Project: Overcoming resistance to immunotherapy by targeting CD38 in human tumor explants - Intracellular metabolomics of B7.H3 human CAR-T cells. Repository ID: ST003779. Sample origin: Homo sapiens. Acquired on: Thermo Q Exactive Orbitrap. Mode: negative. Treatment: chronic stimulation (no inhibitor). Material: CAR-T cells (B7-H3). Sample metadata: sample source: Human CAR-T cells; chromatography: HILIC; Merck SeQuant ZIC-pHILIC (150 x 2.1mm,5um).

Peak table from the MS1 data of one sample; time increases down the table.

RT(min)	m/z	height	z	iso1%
1.97	556.326	1.7e5	-	-
1.99	227.038	7.8e5	1	14
1.99	201.113	4.7e5	-	-
1.99	155.107	2.4e5	-	-
1.99	249.032	2.0e5	-	-
2.00	417.073	6.9e5	1	18
2.00	177.092	3.2e5	-	-
2.00	193.048	2.6e5	-	-
2.00	247.145	2.3e5	-	-
2.00	396.087	2.3e5	-	-
2.02	221.081	6.9e5	-	-
2.02	355.073	6.4e5	1	20
2.02	117.034	5.6e5	-	-
2.02	74.007	2.4e5	-	-
2.02	175.087	2.3e5	-	-
2.02	158.061	2.2e5	-	-
2.02	287.030	2.2e5	-	-
2.02	173.118	2.1e5	-	-
2.02	395.066	2.0e5	-	-
2.04	507.056	1.2e6	1	30
2.04	403.020	3.6e5	-	-
2.04	192.066	2.4e5	-	-
2.06	249.088	5.6e5	-	-
2.08	307.112	1.3e6	1	17
2.08	291.181	2.6e5	-	-
2.08	89.043	1.8e5	-	-
2.08	272.883	1.7e5	-	-
2.10	242.176	1.6e6	1	12
2.10	219.077	8.4e5	-	-
2.10	317.041	7.3e5	1	18
2.10	448.306	7.0e5	1	32
2.10	225.007	4.9e5	-	-
2.10	141.092	4.8e5	-	-
2.10	341.281	3.1e5	-	-
2.10	351.033	2.5e5	-	-
2.10	185.118	2.4e5	-	-
2.12	290.078	3.0e5	-	-
2.12	180.030	2.1e5	-	-
2.12	514.283	1.9e5	-	-
2.14	213.022	1.1e6	-	-
